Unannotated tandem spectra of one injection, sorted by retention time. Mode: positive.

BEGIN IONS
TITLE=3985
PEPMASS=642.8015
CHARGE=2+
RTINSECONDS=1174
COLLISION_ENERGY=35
195.1155 9
261.2081 9
292.3386 9
318.2017 9
381.1649 7
398.3485 10
429.2153 37
430.2287 32
431.3178 11
437.2997 6
446.4406 7
448.2812 9
449.2562 16
467.4579 7
478.3467 9
480.2030 30
578.3371 7
588.2296 10
589.3535 10
598.2104 10
599.3423 7
606.3193 9
610.3252 17
614.3586 72
615.2329 10
624.1362 42
625.2431 100
775.4126 9
END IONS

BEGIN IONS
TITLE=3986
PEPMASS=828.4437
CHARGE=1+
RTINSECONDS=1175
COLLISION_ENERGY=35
435.1788 1
507.2507 2
519.2798 3
588.4240 1
606.2034 7
666.4470 3
750.3855 5
768.3732 100
810.3416 6
END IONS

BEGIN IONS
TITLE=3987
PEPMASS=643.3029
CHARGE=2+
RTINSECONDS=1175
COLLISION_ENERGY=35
322.2962 3
341.2099 2
385.2048 3
395.3445 3
397.1709 2
430.2320 3
431.0535 5
467.2776 2
478.2930 4
481.4066 12
491.0101 3
495.0679 3
513.3258 2
527.0024 5
555.1177 7
572.3827 6
593.2249 5
597.3476 4
599.1143 7
602.0806 2
607.6276 3
611.2645 8
615.2838 4
625.2254 100
629.5052 5
828.1757 4
897.9895 5
1164.5336 3
END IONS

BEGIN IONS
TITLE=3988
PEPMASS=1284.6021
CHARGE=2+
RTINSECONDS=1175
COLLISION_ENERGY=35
444.3764 2
559.2972 1
588.4141 5
606.3232 29
648.3411 1
666.3250 4
732.2819 1
750.4825 2
768.3905 23
810.4646 2
828.3784 4
900.3883 1
930.5179 2
1044.4581 1
1062.3662 4
1092.3862 5
1122.3555 3
1152.4567 2
1206.4252 6
1224.4202 100
1266.5684 9
END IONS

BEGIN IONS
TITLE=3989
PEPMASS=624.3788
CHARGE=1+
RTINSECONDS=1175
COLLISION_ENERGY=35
606.3811 100
END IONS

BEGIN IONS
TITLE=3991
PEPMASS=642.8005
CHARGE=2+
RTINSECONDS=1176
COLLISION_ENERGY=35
254.1159 6
318.2046 10
345.2638 8
398.4523 15
429.3663 10
430.2042 28
433.9638 6
436.8029 9
448.1624 19
449.2701 19
476.5377 8
478.3976 6
480.2373 17
481.3342 6
532.8428 7
552.1553 11
555.4191 6
562.4311 7
581.2072 8
588.1356 7
597.0109 7
598.3022 11
607.1639 7
610.4641 20
614.2047 46
615.3774 8
624.2282 100
625.2334 98
END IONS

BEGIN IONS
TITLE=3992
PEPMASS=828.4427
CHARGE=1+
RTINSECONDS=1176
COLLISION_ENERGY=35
273.2220 1
435.2319 1
507.3372 2
519.3544 3
606.3434 6
666.2257 2
750.4952 6
768.3481 100
810.3260 5
END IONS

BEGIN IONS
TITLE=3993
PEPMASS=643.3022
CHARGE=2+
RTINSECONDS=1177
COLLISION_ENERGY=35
195.0254 4
325.1324 3
337.3743 4
382.4029 4
398.3336 4
427.1666 4
431.4443 7
469.0383 4
471.3955 5
478.2067 9
480.9182 7
513.4670 3
518.3092 3
520.3853 3
566.9554 7
571.5960 4
579.5392 3
585.3954 5
589.2177 4
597.8538 4
598.9837 4
607.3563 10
614.5848 3
615.3231 5
625.2089 100
626.3086 8
627.8121 8
960.8154 5
END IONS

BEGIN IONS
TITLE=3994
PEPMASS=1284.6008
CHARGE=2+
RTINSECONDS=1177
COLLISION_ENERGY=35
444.2115 2
519.4467 1
559.4656 1
588.4638 3
606.4287 20
648.3558 2
666.4062 2
750.5026 2
768.4552 18
810.3738 1
828.4230 3
930.3505 2
1062.4814 3
1092.4569 4
1122.4744 2
1152.4442 3
1206.5331 7
1224.4417 100
1266.4966 10
END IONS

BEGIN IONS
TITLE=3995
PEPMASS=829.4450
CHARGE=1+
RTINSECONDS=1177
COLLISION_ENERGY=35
508.3079 1
519.3959 1
520.3773 2
606.2120 2
607.3266 5
667.3112 2
722.3222 1
733.3815 1
750.6599 1
751.3803 6
768.4763 13
769.3950 100
811.3522 8
END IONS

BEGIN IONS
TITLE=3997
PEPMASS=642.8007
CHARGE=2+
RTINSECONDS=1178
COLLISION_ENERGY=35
396.6050 5
398.3456 7
413.1721 6
429.0570 8
430.2117 33
449.3447 9
466.6324 7
478.2778 8
480.3041 5
511.2675 13
541.1142 6
564.6268 7
567.3035 9
569.9649 5
588.1107 5
592.9728 8
596.9653 5
598.2952 6
606.4219 7
607.4988 5
610.4175 24
611.3514 10
614.2244 39
615.3728 5
624.2799 69
625.3192 100
626.2621 6
677.3485 5
END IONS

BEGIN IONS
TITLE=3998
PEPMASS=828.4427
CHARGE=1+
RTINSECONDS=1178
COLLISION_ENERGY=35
507.3197 1
519.3375 2
606.2211 5
666.3755 1
721.3370 2
732.4633 1
750.4107 6
768.3391 100
810.4132 7
END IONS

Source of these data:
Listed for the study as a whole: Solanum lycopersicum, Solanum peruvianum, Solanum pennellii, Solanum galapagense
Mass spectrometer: LTQ-FT (Thermo Fisher Scientific)
Sample: cultivar: LA0372; tissue: fruit; organism: Solanum peruvianum
Dataset: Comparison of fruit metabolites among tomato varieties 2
